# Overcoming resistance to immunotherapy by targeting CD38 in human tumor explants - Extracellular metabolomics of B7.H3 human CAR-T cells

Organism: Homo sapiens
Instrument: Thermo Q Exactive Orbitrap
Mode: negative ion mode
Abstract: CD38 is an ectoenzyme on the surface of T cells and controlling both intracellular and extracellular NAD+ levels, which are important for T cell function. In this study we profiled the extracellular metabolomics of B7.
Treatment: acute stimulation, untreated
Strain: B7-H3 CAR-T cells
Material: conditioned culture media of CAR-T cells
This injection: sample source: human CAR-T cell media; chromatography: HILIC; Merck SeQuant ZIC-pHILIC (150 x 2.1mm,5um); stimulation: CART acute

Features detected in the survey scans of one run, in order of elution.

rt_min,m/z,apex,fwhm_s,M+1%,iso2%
7.57,443.012,2.8e6,14,18,-
7.57,91.040,2.0e6,24,-,-
7.57,249.061,1.4e6,26,-,-
7.57,354.031,1.3e6,10,15,-
7.57,180.057,1.2e6,10,-,-
7.57,265.056,1.2e6,16,-,-
7.57,420.119,1.0e6,10,-,-
7.57,442.016,7.6e5,13,-,-
7.57,287.058,7.2e5,22,-,-
7.57,333.012,6.9e5,8,-,-
7.57,169.014,6.2e5,21,-,-
7.57,198.954,5.2e5,33,-,-
7.57,311.115,4.8e5,9,-,-
7.57,332.134,4.2e5,9,-,-
7.57,294.178,2.9e5,77,-,-
7.57,177.057,2.8e5,13,-,-
7.57,487.092,2.5e5,18,-,-
7.59,259.045,2.2e6,20,-,-
7.59,531.115,2.0e6,13,18,-
7.59,277.056,1.9e6,17,13,-
7.59,243.050,1.2e6,15,11,-
7.59,399.096,1.0e6,12,19,-
7.59,185.056,7.9e5,14,-,-
7.59,361.140,6.5e5,8,-,-
7.59,405.104,5.7e5,13,-,-
7.59,586.178,5.3e5,10,29,-
7.59,120.066,4.9e5,14,-,-
7.59,530.119,4.8e5,14,-,-
7.59,595.097,4.0e5,16,41,-
7.59,159.029,3.9e5,12,-,-
7.59,320.044,3.3e5,20,-,-
7.59,440.119,3.2e5,8,-,-
7.59,290.007,2.6e5,12,-,-
7.61,163.040,1.7e6,12,12,-
7.61,364.038,1.0e6,13,-,-
7.61,453.088,9.6e5,18,18,-
7.61,189.090,9.4e5,10,-,-
7.61,393.149,8.9e5,10,-,-
7.61,119.050,8.9e5,12,-,-
7.61,260.053,7.6e5,17,-,-
7.61,181.063,6.6e5,12,-,-
7.61,218.022,6.1e5,15,-,-
7.61,287.051,4.6e5,21,49,-
7.61,391.154,4.1e5,13,-,-
7.61,189.076,3.7e5,18,-,-
7.61,464.117,3.5e5,12,-,-
7.61,339.110,3.3e5,9,-,-
7.61,216.087,3.1e5,36,-,-
7.61,145.061,2.6e5,15,-,-
7.61,134.061,2.6e5,16,-,-
7.63,168.077,2.0e6,12,10,-
7.63,252.087,1.1e6,15,25,-
7.63,141.019,1.1e6,18,-,-
7.63,153.019,7.5e5,15,-,-
7.63,352.088,5.0e5,38,-,-
7.63,217.082,5.0e5,12,-,-
7.63,291.071,4.1e5,18,-,-
7.63,178.051,3.7e5,17,-,-
7.63,155.035,3.1e5,26,-,-
7.63,258.061,2.7e5,22,-,-
7.63,545.174,2.6e5,8,-,-
7.65,264.077,1.1e6,8,-,-
7.65,476.104,5.3e5,12,28,-
7.65,203.051,4.0e5,13,-,-
7.65,232.924,3.5e5,32,-,-
7.65,379.122,3.2e5,22,-,-
7.65,534.145,3.2e5,12,-,-
7.65,212.075,3.1e5,15,-,-
7.65,301.067,2.9e5,22,-,-
7.67,208.992,1.8e6,10,-,-
7.67,374.077,1.4e6,9,-,-
7.67,495.137,5.9e5,20,27,-
7.67,207.996,4.4e5,12,-,-
7.67,391.068,3.2e5,12,-,-
7.67,232.050,2.9e5,8,-,-
7.67,275.088,2.6e5,35,-,-
7.67,456.131,2.6e5,7,-,-
7.67,364.947,2.6e5,8,-,-
7.69,286.970,1.8e6,10,-,-
7.69,233.047,1.6e6,10,-,-
7.69,218.035,1.2e6,9,-,-
7.69,304.980,8.1e5,12,-,-
7.69,285.973,4.3e5,10,-,-
7.69,249.042,3.4e5,12,-,-
7.71,117.036,8.9e5,39,-,-
7.71,305.032,7.5e5,15,-,-
7.71,278.068,7.0e5,9,-,-
7.71,393.091,6.6e5,10,-,-
7.71,203.036,4.7e5,20,-,-
7.73,100.985,9.6e5,74,-,-
7.73,328.048,3.6e5,13,-,-
7.73,429.078,2.7e5,12,40,-
7.75,406.062,7.7e5,14,20,-
7.75,88.040,7.3e5,26,-,-
7.75,170.045,6.5e5,20,-,-
7.77,304.047,1.5e6,13,-,-
7.77,460.090,5.1e5,9,-,-
7.77,371.986,4.3e5,9,-,-
7.77,303.051,3.8e5,14,-,-
7.77,533.161,3.6e5,14,-,-
7.77,224.002,3.3e5,12,-,-
7.77,450.088,3.1e5,8,-,-
7.79,300.039,1.2e6,52,14,-
7.79,405.078,6.3e5,10,-,-
7.79,131.017,5.7e5,6,-,-
7.79,294.009,4.9e5,13,-,-
7.80,390.048,3.8e5,13,-,-
7.82,381.078,1.7e6,30,17,-
7.82,231.062,1.2e6,38,13,-
7.82,364.000,6.5e5,12,-,-
7.82,571.075,4.6e5,21,-,-
7.82,364.051,3.4e5,29,-,-
7.82,475.019,2.7e5,7,-,-
7.82,438.984,2.6e5,12,-,-
7.84,91.040,1.9e6,52,-,-
7.84,135.045,1.4e6,44,-,-
7.84,170.996,1.3e6,15,-,-
7.84,439.089,1.2e6,23,22,-
7.84,142.014,1.1e6,37,-,-
7.84,235.045,6.8e5,29,-,-
7.84,103.999,5.2e5,66,-,-
7.84,330.045,3.8e5,12,-,-
7.84,222.098,3.5e5,12,-,-
7.84,394.099,3.4e5,16,-,-
7.84,438.093,3.2e5,24,-,-
7.86,187.024,1.7e6,20,10,-
7.86,360.011,6.4e5,28,-,-
7.86,194.905,6.3e5,23,-,-
7.86,229.035,5.0e5,22,-,-
7.86,402.085,4.7e5,12,-,-
7.86,116.928,2.9e5,39,-,-
7.86,491.084,2.7e5,21,-,-
7.86,425.057,2.6e5,10,-,-
7.88,361.006,2.7e6,28,-,-
7.88,71.014,2.2e6,7,-,-
7.88,448.113,1.5e6,15,-,-
7.88,382.062,8.5e5,32,-,-
7.88,465.105,6.5e5,16,-,-
7.88,573.075,6.2e5,16,32,-
7.88,322.077,5.3e5,12,-,-
7.88,420.082,4.6e5,12,-,-
7.88,397.042,4.5e5,15,-,-
7.88,196.061,3.6e5,22,-,-
7.88,122.975,3.5e5,32,-,-
7.88,530.167,3.5e5,9,-,-
7.88,435.094,2.8e5,21,-,-
7.88,127.040,2.7e5,20,-,-
7.90,421.079,1.7e6,14,21,-
7.90,227.078,7.4e5,13,-,-
7.90,397.115,5.3e5,10,-,-
7.90,371.045,5.1e5,14,-,-
7.90,572.077,4.4e5,14,-,-
7.90,476.869,3.5e5,16,-,-
7.90,351.141,3.0e5,13,-,-
7.92,549.055,9.9e5,23,24,-
7.92,192.039,5.6e5,29,-,-
7.92,137.940,4.8e5,51,-,-
7.92,284.031,4.3e5,18,-,-
7.92,365.089,4.1e5,20,-,-
7.92,396.083,4.0e5,21,-,-
7.92,290.051,3.2e5,23,-,-
7.92,261.108,3.1e5,16,-,-
7.92,478.100,3.1e5,18,-,-
7.92,176.020,2.6e5,24,-,-
7.94,395.099,7.3e5,23,-,-
7.94,308.098,5.9e5,16,-,-
7.94,127.999,5.7e5,45,-,-
7.94,480.120,5.2e5,11,-,-
7.94,423.095,4.8e5,11,-,-
7.94,657.150,4.2e5,11,-,-
7.94,276.077,3.5e5,17,-,-
7.94,306.087,3.2e5,16,-,-
7.96,135.945,1.2e6,62,-,-
7.96,481.117,8.4e5,13,-,-
7.96,307.083,8.0e5,25,-,-
7.96,444.085,3.3e5,15,-,-
7.96,335.078,3.2e5,28,-,-
7.96,242.051,2.7e5,20,-,-
7.98,468.103,1.9e6,18,-,-
7.98,293.051,1.6e6,45,14,-
7.98,215.032,1.5e6,16,-,-
7.98,151.996,1.4e6,33,-,-
7.98,189.051,1.2e6,26,-,-
7.98,367.124,1.1e6,8,-,-
7.98,165.040,1.1e6,22,-,-
7.98,350.089,7.6e5,20,-,-
7.98,396.095,7.5e5,23,-,-
7.98,393.083,7.0e5,21,-,-
7.98,234.061,6.8e5,39,-,-
7.98,187.041,6.2e5,21,-,-
7.98,367.136,5.9e5,13,-,-
7.98,257.030,4.9e5,40,-,-
7.98,365.072,4.5e5,22,-,-
7.98,352.093,4.4e5,13,-,-
7.98,387.056,3.9e5,26,-,-
7.98,327.037,3.8e5,14,-,-
7.98,425.109,2.8e5,18,-,-
7.98,204.056,2.8e5,22,-,-
7.98,437.110,2.8e5,21,-,-
7.98,200.986,2.7e5,13,-,-
